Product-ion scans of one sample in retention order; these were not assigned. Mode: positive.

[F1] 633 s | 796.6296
n	m/z	intensidade
1	87.0391	11
2	132.0608	6
3	139.0735	5
4	149.0853	7
5	153.0865	6
6	173.1391	5
7	201.1676	7
8	209.1063	6
9	213.1627	9
10	226.9429	6
11	251.1222	7
12	262.2526	6
13	284.2549	6
14	302.2096	8
15	310.2822	7
16	311.2879	6
17	312.2897	6
18	337.0989	7
19	368.2051	6
20	389.2442	5
21	445.3016	6
22	447.2659	6
23	455.3579	7
24	485.3695	6
25	543.4102	6
26	627.3605	6
27	731.5923	7
28	743.5732	6
29	792.5325	6
30	793.4731	7
31	793.5388	9
32	793.5990	9
33	793.6815	10
34	794.5379	12
35	794.6065	8
36	796.6329	100

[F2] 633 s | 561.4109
n	m/z	intensidade
1	113.1280	4
2	147.0379	3
3	161.8162	4
4	193.0501	4
5	194.1286	6
6	195.1691	5
7	203.1005	5
8	205.1357	5
9	249.1017	5
10	249.1395	10
11	255.2281	4
12	261.1049	4
13	261.1373	4
14	261.1916	5
15	262.1532	4
16	267.2266	4
17	275.1249	16
18	277.1422	5
19	282.2838	5
20	303.1851	4
21	310.3045	4
22	326.1943	8
23	371.2770	4
24	401.2371	4
25	439.3448	4
26	504.3359	4
27	507.3934	4
28	559.3848	12
29	559.4188	11
30	559.5156	49
31	561.4080	100

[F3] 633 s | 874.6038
n	m/z	intensidade
1	115.0703	14
2	117.0863	21
3	157.1180	23
4	175.1301	24
5	186.1217	41
6	197.1091	11
7	215.1416	38
8	233.1690	49
9	244.1615	43
10	273.1808	32
11	291.2140	14
12	302.2009	17
13	309.2782	9
14	313.1926	9
15	360.2495	13
16	389.2464	20
17	445.2756	10
18	447.2928	22
19	503.3259	9
20	505.3318	15
21	563.3751	22
22	619.3965	12
23	621.4180	24
24	622.4242	10
25	679.4596	19
26	680.4612	15
27	737.4984	17
28	738.4984	9
29	795.5455	14
30	796.5527	11
31	871.1206	39
32	871.6254	62
33	872.1238	38
34	872.6140	35
35	873.0903	16
36	874.6018	100

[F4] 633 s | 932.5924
n	m/z	intensidade
1	117.0861	6
2	121.0948	6
3	189.1072	5
4	323.0294	5
5	367.0297	8
6	393.0158	5
7	394.0090	5
8	394.9815	5
9	395.0217	66
10	396.0255	10
11	411.0178	9
12	413.0318	84
13	414.0359	24
14	431.0368	6
15	451.0840	10
16	467.0800	14
17	469.0956	89
18	470.0985	9
19	471.0983	7
20	523.1503	5
21	525.1591	100
22	526.1634	22
23	554.2404	5
24	579.1895	6
25	581.2207	23
26	582.2172	8
27	587.5436	6
28	599.2267	7
29	655.2918	30
30	656.2994	11
31	711.3540	30
32	712.3560	6
33	841.4917	15
34	842.5056	13
35	929.6481	6
36	930.7469	5

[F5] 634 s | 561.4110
n	m/z	intensidade
1	87.9711	3
2	110.0988	5
3	127.1055	4
4	133.0937	3
5	153.0938	3
6	159.1136	6
7	167.0601	5
8	213.1588	5
9	229.2039	3
10	249.1102	3
11	260.2446	3
12	275.1243	3
13	277.1912	5
14	291.1915	4
15	299.3069	5
16	303.1916	5
17	305.1580	3
18	307.1775	4
19	325.1854	3
20	359.2170	5
21	365.1419	6
22	383.2668	4
23	397.2995	3
24	429.3288	3
25	437.2325	3
26	523.4193	7
27	559.3370	3
28	559.3936	11
29	559.5204	36
30	561.4075	100

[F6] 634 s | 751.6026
n	m/z	intensidade
1	91.0467	5
2	93.0660	3
3	95.0803	3
4	117.0880	4
5	126.0967	3
6	145.1001	3
7	171.1372	4
8	175.1293	3
9	209.1127	3
10	216.9139	3
11	227.1994	15
12	276.1660	3
13	283.2599	5
14	309.1953	3
15	309.2756	5
16	310.2731	7
17	311.1237	3
18	311.2882	15
19	312.2922	9
20	327.2149	4
21	335.2228	5
22	353.2283	3
23	380.2228	3
24	423.3356	4
25	423.3579	4
26	436.2852	3
27	437.2039	4
28	443.3374	4
29	471.2715	3
30	622.4623	3
31	699.5452	3
32	748.4993	3
33	748.5711	5
34	749.5211	17
35	749.6328	3
36	751.6029	100

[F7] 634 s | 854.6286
n	m/z	intensidade
1	52.9127	11
2	87.0384	29
3	99.0740	11
4	115.0708	12
5	117.0875	35
6	133.0798	25
7	147.1194	12
8	157.1178	21
9	159.1318	15
10	175.1292	31
11	200.1130	12
12	203.1196	18
13	219.1309	11
14	233.1731	45
15	238.1617	10
16	283.2621	41
17	284.2668	18
18	307.2579	10
19	309.2738	13
20	319.2049	13
21	349.2691	11
22	382.2555	11
23	407.3152	11
24	417.2445	17
25	475.2960	11
26	476.2863	11
27	505.3300	20
28	515.3293	15
29	534.3267	11
30	591.3697	19
31	679.4435	13
32	680.4639	12
33	737.5035	13
34	851.6085	17
35	852.6035	17
36	854.6323	100

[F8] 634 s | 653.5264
n	m/z	intensidade
1	337.1012	100
2	338.1077	16
3	339.1055	4
4	401.2332	5
5	651.5036	15
6	653.5275	38

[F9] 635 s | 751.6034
n	m/z	intensidade
1	97.0975	4
2	100.0816	5
3	135.1178	8
4	173.0795	3
5	177.1700	4
6	183.2104	5
7	219.1323	4
8	227.1938	5
9	228.2136	4
10	233.1521	3
11	293.2062	4
12	298.9827	5
13	309.2744	6
14	310.2826	18
15	311.2962	11
16	312.2925	9
17	313.3485	3
18	327.2080	3
19	337.0965	3
20	347.2422	3
21	354.2348	3
22	407.1876	3
23	409.2652	4
24	411.3716	4
25	415.3083	3
26	425.2782	3
27	483.3605	3
28	513.3986	4
29	561.4005	7
30	611.4522	4
31	617.3663	4
32	617.6543	4
33	732.4839	4
34	748.5739	8
35	749.5167	39
36	751.6028	100

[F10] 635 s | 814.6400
n	m/z	intensidade
1	99.0762	12
2	111.0787	8
3	163.1140	10
4	183.2053	9
5	185.1084	10
6	191.1005	9
7	193.1563	10
8	199.1326	9
9	201.1057	9
10	205.1912	10
11	233.1693	13
12	257.1414	10
13	273.1292	10
14	278.2424	21
15	283.2586	23
16	284.2726	11
17	323.1145	10
18	337.1039	26
19	351.2727	9
20	367.2741	9
21	396.3670	10
22	413.2237	9
23	426.3948	9
24	515.3924	9
25	533.4313	14
26	540.3422	9
27	619.3810	9
28	634.5644	42
29	635.5773	34
30	636.5889	13
31	747.5927	9
32	811.5778	16
33	811.6342	20
34	812.6165	26
35	812.6928	9
36	814.6469	100

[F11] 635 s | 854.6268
n	m/z	intensidade
1	87.0409	16
2	115.0719	24
3	117.0849	14
4	175.1286	37
5	175.1539	8
6	177.1190	9
7	186.1224	15
8	215.1469	10
9	226.9505	10
10	233.1795	15
11	234.1733	10
12	245.1463	9
13	261.1649	13
14	265.1634	9
15	283.2617	11
16	291.2161	8
17	293.2075	9
18	307.2550	12
19	349.2318	11
20	407.2998	10
21	429.2818	12
22	437.2398	10
23	475.2904	10
24	482.3496	13
25	529.3494	10
26	603.3980	10
27	603.5052	9
28	649.4152	13
29	674.6418	9
30	706.4384	9
31	850.6568	10
32	851.5472	17
33	851.6354	10
34	851.6857	10
35	852.7061	53
36	854.6355	100

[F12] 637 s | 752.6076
n	m/z	intensidade
1	100.0432	6
2	130.1147	6
3	135.0689	5
4	140.0737	7
5	163.0701	5
6	174.0856	4
7	175.1457	8
8	180.1763	5
9	192.1444	5
10	207.1353	5
11	215.0838	5
12	230.9812	4
13	260.2359	5
14	271.2110	6
15	273.1795	5
16	275.1971	5
17	299.2661	5
18	309.2273	5
19	309.2754	5
20	311.2977	5
21	319.2396	5
22	337.0966	7
23	383.2283	6
24	429.2951	4
25	465.3579	7
26	495.3924	5
27	505.3457	5
28	617.3960	6
29	701.5235	5
30	748.6045	5
31	749.5456	9
32	749.5987	7
33	750.5217	10
34	750.6075	5
35	751.0109	5
36	752.6066	100

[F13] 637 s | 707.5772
n	m/z	intensidade
1	149.0913	4
2	151.1083	5
3	159.1119	4
4	169.1146	6
5	170.1104	4
6	177.1100	7
7	213.1131	4
8	227.1933	9
9	247.1261	6
10	261.1080	4
11	305.1299	4
12	309.2794	4
13	311.2960	7
14	312.2960	6
15	342.2067	4
16	365.1346	100
17	366.1383	19
18	371.2849	4
19	389.1992	4
20	397.3770	5
21	427.2054	5
22	572.4222	5
23	625.4200	4
24	704.4913	10
25	704.5330	7
26	705.4778	15
27	705.5417	9
28	707.5782	96

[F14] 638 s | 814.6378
n	m/z	intensidade
1	81.0664	7
2	90.9739	7
3	107.9515	7
4	111.0756	7
5	163.0714	9
6	283.1135	9
7	283.2572	8
8	284.2672	19
9	285.2715	13
10	323.1101	11
11	337.0997	34
12	338.1088	14
13	349.1878	8
14	365.1269	9
15	421.3357	10
16	451.3219	7
17	499.3412	51
18	500.3378	15
19	501.3968	6
20	505.3481	8
21	505.3824	7
22	515.3109	10
23	616.5689	9
24	629.4355	7
25	634.5665	22
26	635.5586	8
27	635.6013	7
28	652.5880	18
29	653.5761	6
30	678.5829	7
31	744.3378	9
32	811.5485	8
33	811.6142	30
34	812.5379	9
35	812.5905	23
36	814.6436	100

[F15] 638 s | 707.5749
n	m/z	intensidade
1	165.0848	4
2	187.1458	5
3	207.1005	5
4	215.1313	5
5	249.1439	4
6	279.2215	4
7	283.1979	4
8	283.2594	8
9	310.2853	7
10	311.2980	15
11	312.2896	6
12	313.1928	5
13	327.2252	5
14	358.2036	4
15	365.1317	100
16	366.1364	21
17	398.2762	4
18	500.9026	4
19	569.4147	4
20	673.4833	4
21	704.5266	7
22	705.4122	4
23	705.4899	6
24	705.5401	5
25	707.5785	75

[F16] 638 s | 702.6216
n	m/z	intensidade
1	109.1005	6
2	119.0799	9
3	203.1746	4
4	222.8857	5
5	228.2018	5
6	239.1426	8
7	255.2276	7
8	261.1054	6
9	261.1398	4
10	262.2578	6
11	272.2615	4
12	283.2582	4
13	288.2361	5
14	303.1877	5
15	309.2040	4
16	309.2751	100
17	310.2781	21
18	311.2902	27
19	335.2131	5
20	365.1406	11
21	367.1360	5
22	387.2539	15
23	417.2299	20
24	419.2311	9
25	427.2988	6
26	507.3499	4
27	545.4125	6
28	545.6761	5
29	546.4131	5
30	591.3821	8
31	685.4438	4
32	698.5473	9
33	699.5471	13
34	700.7153	5

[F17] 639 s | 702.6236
n	m/z	intensidade
1	83.0471	6
2	83.0797	7
3	85.0962	4
4	96.0852	5
5	121.0602	4
6	123.1095	4
7	134.0920	4
8	167.1015	4
9	170.9655	5
10	177.1084	5
11	191.0272	5
12	217.1167	7
13	227.1931	5
14	231.2085	5
15	239.1436	7
16	255.2289	4
17	261.1427	11
18	309.2772	100
19	310.2787	16
20	311.2893	13
21	312.3059	8
22	365.1370	20
23	387.2630	7
24	388.2515	7
25	411.3575	6
26	417.2209	9
27	417.2693	7
28	419.2307	8
29	545.4017	5
30	664.6465	6
31	682.6280	4
32	684.4941	5
33	699.5349	5

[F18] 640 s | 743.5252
n	m/z	intensidade
1	101.0909	7
2	115.0740	8
3	117.0859	10
4	155.1026	9
5	157.1189	27
6	175.1292	24
7	176.1412	7
8	224.1660	6
9	233.1717	20
10	271.2527	8
11	283.1819	6
12	309.2770	100
13	310.2956	9
14	387.2442	7
15	389.2550	10
16	391.2586	6
17	397.3724	10
18	411.2419	7
19	415.8101	7
20	445.2325	10
21	447.2869	13
22	467.3038	6
23	505.3326	11
24	506.3387	6
25	554.3854	10
26	563.3923	7
27	621.4360	9
28	622.4163	6
29	677.4490	6
30	679.4669	10
31	711.5244	7
32	738.4988	12
33	740.5335	8
34	740.5753	7
35	740.6137	9
36	741.5582	33

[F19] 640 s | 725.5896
n	m/z	intensidade
1	108.0839	3
2	136.0437	2
3	162.0975	2
4	177.1169	2
5	191.1382	2
6	199.1691	2
7	217.1071	1
8	226.9547	1
9	233.1776	1
10	257.1020	2
11	279.0823	2
12	283.2628	6
13	284.2637	13
14	285.2650	2
15	299.2481	2
16	334.2872	1
17	336.1432	2
18	380.2406	2
19	389.2510	2
20	397.3806	2
21	411.3629	1
22	438.7834	3
23	446.2753	2
24	497.8358	2
25	554.8653	2
26	593.4622	2
27	609.4047	1
28	612.4058	2
29	622.4182	1
30	657.4541	2
31	661.4423	2
32	706.6364	1
33	722.6255	2
34	723.5670	8
35	723.6345	2
36	725.5920	100

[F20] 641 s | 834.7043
n	m/z	intensidade
1	96.0830	4
2	103.0748	4
3	117.0869	6
4	119.0817	4
5	123.1124	4
6	133.0643	4
7	175.0068	5
8	175.0916	5
9	177.1058	4
10	195.1549	5
11	240.8786	5
12	247.1913	5
13	254.1415	5
14	263.1579	4
15	265.1621	5
16	271.2601	9
17	283.2600	9
18	308.9484	4
19	309.2777	100
20	310.2813	23
21	311.2788	9
22	313.1521	4
23	315.2063	4
24	329.1944	4
25	337.1063	9
26	350.9366	5
27	397.3522	5
28	496.8534	5
29	505.3434	6
30	563.3666	5
31	634.5728	5
32	831.6216	6
33	832.0570	4
34	832.6901	5
35	834.7015	18

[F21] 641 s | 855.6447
n	m/z	intensidade
1	125.0529	9
2	133.0666	9
3	133.0821	9
4	157.1171	9
5	158.9653	10
6	163.1113	9
7	191.1760	9
8	214.1372	11
9	215.1804	13
10	279.2243	9
11	283.2610	66
12	284.2618	12
13	291.2108	11
14	307.2589	11
15	308.2651	13
16	309.2649	13
17	337.1033	13
18	355.1502	9
19	509.3536	10
20	511.3895	9
21	513.3942	9
22	589.3693	9
23	598.4436	10
24	612.4069	15
25	612.9011	10
26	648.5881	9
27	679.4629	10
28	713.5200	9
29	756.6071	9
30	785.6449	15
31	789.6244	9
32	853.5506	15
33	853.5895	18
34	853.6314	23
35	853.6964	17
36	855.6419	100

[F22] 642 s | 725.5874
n	m/z	intensidade
1	102.0629	2
2	105.0670	2
3	107.0808	1
4	155.1376	1
5	175.1069	1
6	181.1483	1
7	186.1215	1
8	199.1664	2
9	245.1347	1
10	245.1606	1
11	249.1326	1
12	283.2587	4
13	284.2671	12
14	286.2685	1
15	307.1567	1
16	313.1978	2
17	389.2575	1
18	418.2043	1
19	423.3002	1
20	437.2426	1
21	437.7676	1
22	438.2938	1
23	467.8221	2
24	506.3512	2
25	525.3437	1
26	563.3715	1
27	569.4141	1
28	584.3626	1
29	592.4451	2
30	621.4590	1
31	679.4535	1
32	706.6221	1
33	722.5609	1
34	722.6232	2
35	723.5632	7
36	725.5857	100

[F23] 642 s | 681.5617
n	m/z	intensidade
1	95.0822	4
2	227.2007	4
3	233.1134	4
4	283.2592	10
5	284.2631	7
6	297.2763	7
7	337.1026	38
8	338.1027	10
9	365.1345	78
10	366.1371	21
11	367.1406	4
12	399.2133	5
13	401.2319	5
14	678.4802	4
15	679.4968	7
16	679.5367	9
17	679.5981	5
18	681.5632	100

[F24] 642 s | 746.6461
n	m/z	intensidade
1	309.2767	100
2	310.2802	34
3	335.2838	4
4	354.3166	5
5	467.3180	4
6	467.8152	4
7	496.8302	5
8	563.3687	4
9	621.4240	5
10	677.4581	4
11	679.4543	9
12	743.5674	7
13	744.5241	8
14	744.5526	8
15	744.8430	15
16	746.6447	11

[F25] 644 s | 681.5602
n	m/z	intensidade
1	199.1650	7
2	283.2598	4
3	337.1005	38
4	338.1106	12
5	339.1123	5
6	343.2265	7
7	365.1330	84
8	366.1363	32
9	367.1378	9
10	679.4575	5
11	679.5079	8
12	679.5775	4
13	681.5605	100

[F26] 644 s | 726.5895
n	m/z	intensidade
1	80.0450	3
2	117.0860	4
3	147.1122	4
4	163.0736	5
5	177.1043	4
6	177.1231	3
7	183.0979	3
8	195.1366	6
9	199.1629	10
10	207.1000	4
11	228.0872	5
12	231.1347	4
13	235.0936	3
14	273.1790	3
15	279.0779	8
16	280.0860	5
17	283.2596	10
18	284.2667	3
19	295.2289	3
20	297.0980	4
21	298.2303	4
22	324.1332	3
23	338.1053	4
24	352.2278	3
25	353.1530	5
26	401.2347	3
27	429.7947	5
28	446.2542	4
29	467.2991	4
30	583.4005	3
31	588.5324	4
32	612.9206	3
33	658.4393	3
34	723.5703	17
35	724.5778	8
36	726.5918	100

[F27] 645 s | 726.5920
n	m/z	intensidade
1	117.0877	4
2	185.1534	2
3	187.1240	2
4	207.1692	2
5	215.1005	2
6	215.1504	3
7	217.0842	3
8	227.1449	3
9	227.1958	3
10	233.0748	3
11	240.1512	2
12	244.1373	3
13	265.1801	3
14	283.0814	3
15	284.2634	3
16	297.1003	5
17	307.2481	2
18	340.2174	2
19	342.2256	3
20	352.2291	2
21	353.1620	4
22	357.2758	3
23	397.2934	2
24	398.3812	3
25	412.3665	4
26	438.7825	2
27	441.2910	3
28	467.3005	2
29	470.2924	2
30	475.2880	2
31	553.5125	2
32	554.3574	3
33	554.4028	3
34	723.5857	10
35	724.5751	7
36	726.5936	100

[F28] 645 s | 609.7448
n	m/z	intensidade
1	115.0705	11
2	117.0894	15
3	118.0898	10
4	157.1005	12
5	157.1210	14
6	175.1317	25
7	186.1227	18
8	233.1740	13
9	244.1579	9
10	273.1877	12
11	291.2159	15
12	311.1796	13
13	313.2008	17
14	337.0995	12
15	371.2376	17
16	380.2471	13
17	389.2495	30
18	409.2682	13
19	410.2658	13
20	438.2847	9
21	447.2880	42
22	448.2978	16
23	467.3098	13
24	467.8095	9
25	487.3276	10
26	495.3169	9
27	496.3407	18
28	503.3187	13
29	505.3347	30
30	563.3745	24
31	565.3917	12
32	607.4766	17
33	609.7437	100

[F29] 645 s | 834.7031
n	m/z	intensidade
1	115.0741	5
2	278.2452	5
3	283.2506	4
4	309.2769	100
5	310.2835	20
6	652.5905	5
7	764.5637	11
8	765.5688	14
9	831.6110	5
10	832.5970	6
11	834.7000	22

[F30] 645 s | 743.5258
n	m/z	intensidade
1	115.0708	21
2	117.0887	17
3	157.1181	17
4	175.1301	24
5	215.1383	15
6	233.1720	26
7	262.2531	37
8	291.2083	10
9	309.2754	100
10	310.2823	12
11	371.2382	10
12	380.2401	21
13	397.3895	13
14	409.2634	15
15	438.2838	10
16	438.7851	17
17	447.2987	19
18	465.3599	10
19	467.8111	10
20	503.3191	10
21	505.3350	10
22	532.5301	10
23	544.5087	62
24	545.5104	12
25	562.5192	95
26	563.3707	10
27	563.5156	33
28	564.3839	10
29	621.4250	15
30	679.4558	12
31	724.5760	72
32	725.5757	28
33	737.4991	13
34	740.5647	11
35	741.5394	27
36	741.5875	28

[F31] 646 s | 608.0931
n	m/z	intensidade
1	99.0755	16
2	117.0875	49
3	157.1181	16
4	175.1290	31
5	176.1323	12
6	186.1219	27
7	224.1635	11
8	231.1519	12
9	233.1706	30
10	234.1750	12
11	291.2122	21
12	331.2110	15
13	350.7263	11
14	371.2341	16
15	387.2312	19
16	389.2499	80
17	390.2535	23
18	409.2615	24
19	438.2841	24
20	438.7864	12
21	445.2709	17
22	447.2917	100
23	448.2925	20
24	496.8149	15
25	503.3153	14
26	505.3339	34
27	506.3382	18
28	526.3558	10
29	561.3618	16
30	563.3766	50
31	564.3875	11
32	605.4459	13
33	605.4760	16
34	605.5056	17
35	606.4826	10

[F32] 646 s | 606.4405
n	m/z	intensidade
1	115.0724	33
2	117.0875	62
3	157.1192	63
4	175.1286	35
5	186.1208	43
6	233.1711	93
7	234.1740	17
8	244.1648	17
9	251.1928	16
10	291.2160	24
11	313.1944	19
12	331.2092	33
13	342.7241	14
14	351.2235	15
15	365.1454	16
16	371.2427	20
17	380.7494	28
18	381.3471	17
19	387.2283	34
20	389.2509	60
21	408.2581	15
22	409.7643	22
23	429.2815	17
24	438.2818	37
25	438.7922	18
26	447.2906	100
27	448.2884	33
28	467.8161	15
29	496.3248	20
30	505.3346	97
31	506.3325	37
32	525.3472	19
33	563.3783	77
34	564.3738	29
35	603.4511	17
36	604.6016	24

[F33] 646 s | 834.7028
n	m/z	intensidade
1	99.0772	5
2	117.0829	5
3	163.0701	4
4	191.1226	8
5	221.1352	5
6	273.2586	6
7	275.2076	4
8	305.2103	7
9	309.2750	100
10	310.2784	15
11	311.2839	7
12	335.2865	6
13	337.1033	7
14	338.1605	4
15	395.7486	4
16	441.3472	4
17	503.3074	4
18	517.3776	6
19	549.4288	5
20	653.5912	7
21	764.5693	46
22	765.5828	13
23	766.5587	7
24	830.5765	5
25	831.5734	6
26	832.5488	7
27	832.6234	5
28	834.7071	27

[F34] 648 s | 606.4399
n	m/z	intensidade
1	99.0759	27
2	115.0730	25
3	117.0870	49
4	157.1214	37
5	175.1300	60
6	186.1241	36
7	215.1386	16
8	215.1599	18
9	231.1549	15
10	233.1740	54
11	273.2032	16
12	291.2107	23
13	313.1900	20
14	331.2138	15
15	351.7250	15
16	367.2622	21
17	371.2426	26
18	380.2389	21
19	387.2280	16
20	389.2454	56
21	395.3689	26
22	409.2676	18
23	409.7608	19
24	438.2871	33
25	438.7866	16
26	445.2764	23
27	447.2904	100
28	448.2892	31
29	458.3002	15
30	467.2968	17
31	496.3214	15
32	505.3286	72
33	506.3365	32
34	561.3557	27
35	563.3721	54
36	603.4536	38

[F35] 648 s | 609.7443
n	m/z	intensidade
1	115.0721	10
2	117.0873	12
3	157.1182	11
4	175.1299	25
5	186.1219	12
6	211.0884	7
7	233.1721	29
8	244.1633	15
9	313.1957	10
10	329.1933	13
11	331.2083	10
12	332.2064	7
13	342.7162	8
14	371.2390	10
15	380.2436	10
16	389.2505	16
17	390.2545	12
18	438.2839	12
19	439.2872	11
20	445.2711	8
21	447.2917	28
22	448.2963	10
23	467.3135	13
24	467.8023	8
25	496.3260	13
26	505.3303	33
27	506.3304	12
28	507.3362	7
29	563.3756	37
30	564.3656	14
31	565.3874	7
32	607.4750	29
33	609.7437	100

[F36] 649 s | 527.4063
n	m/z	intensidade
1	157.0985	6
2	243.1323	100
3	273.1444	7
4	525.3596	4
5	525.4009	18
6	527.4022	34

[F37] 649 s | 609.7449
n	m/z	intensidade
1	99.0757	9
2	117.0894	11
3	157.1176	8
4	175.1364	16
5	186.1176	10
6	215.1421	10
7	233.1755	16
8	244.1635	12
9	255.1542	14
10	273.1793	10
11	313.2047	10
12	342.2157	16
13	351.2160	8
14	371.2387	8
15	380.2456	15
16	389.2466	45
17	390.2505	10
18	409.2707	17
19	429.2804	13
20	438.2837	15
21	438.7831	17
22	445.2775	14
23	447.2934	35
24	448.2905	9
25	467.3044	10
26	487.3286	9
27	496.3323	14
28	505.3317	20
29	506.3364	10
30	516.3465	9
31	545.3535	9
32	563.3732	39
33	606.5303	8
34	607.4416	9
35	607.4787	19
36	609.7461	100

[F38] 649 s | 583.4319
n	m/z	intensidade
1	95.0808	17
2	109.0980	7
3	111.1093	6
4	136.1145	9
5	142.0796	7
6	143.0825	7
7	147.1149	6
8	151.1398	7
9	161.1291	8
10	174.2255	6
11	186.1246	10
12	189.0826	5
13	195.1365	12
14	242.2749	6
15	262.2476	7
16	282.2766	7
17	285.2186	5
18	292.2398	8
19	297.1602	7
20	299.1614	100
21	299.3118	5
22	300.1609	24
23	301.1740	14
24	301.2807	6
25	303.1887	7
26	369.3255	8
27	397.2817	6
28	421.3525	6
29	447.3161	5
30	465.3637	5
31	527.4062	5
32	535.3662	5
33	579.4369	5
34	581.4377	45
35	581.9183	6
36	583.4388	60

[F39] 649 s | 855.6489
n	m/z	intensidade
1	83.0826	6
2	99.0740	10
3	108.0850	6
4	117.0892	7
5	135.1135	5
6	175.1293	7
7	187.1365	7
8	199.1496	6
9	233.1699	9
10	253.1947	6
11	255.1969	6
12	255.2217	6
13	283.2631	7
14	284.2650	19
15	302.2109	7
16	307.2594	18
17	324.2600	6
18	351.1056	7
19	365.1212	6
20	379.3206	6
21	391.2072	5
22	399.2316	7
23	411.3756	6
24	451.2325	9
25	487.3115	6
26	527.4193	6
27	541.3910	7
28	663.4346	6
29	683.4605	6
30	778.0234	6
31	850.9467	6
32	852.6215	12
33	852.7404	5
34	853.6218	32
35	853.7172	11
36	855.6497	100

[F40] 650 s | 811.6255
n	m/z	intensidade
1	133.0826	8
2	157.0849	6
3	191.0771	7
4	195.1179	6
5	221.2235	9
6	227.1960	46
7	228.2011	17
8	239.2335	6
9	276.2608	7
10	283.2597	47
11	284.2701	11
12	303.2286	7
13	307.2747	11
14	308.2588	6
15	309.2707	16
16	337.1046	22
17	338.1055	7
18	365.1350	14
19	398.3559	7
20	403.1749	8
21	499.3655	16
22	501.3962	8
23	527.3064	9
24	529.3181	7
25	569.4252	7
26	634.5871	23
27	635.5832	18
28	645.4578	6
29	652.5891	9
30	653.5898	7
31	767.5599	7
32	807.5808	7
33	808.5755	9
34	809.4191	10
35	809.6213	21
36	811.6207	100

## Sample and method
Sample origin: Homo sapiens
Mass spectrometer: maXis
Study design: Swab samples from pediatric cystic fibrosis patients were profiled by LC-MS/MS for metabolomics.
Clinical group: pediatric cystic fibrosis
Method: maXis LC-MS/MS
Project: Pediatric CF samples
Keywords: Cystic fibrosis, pediatric
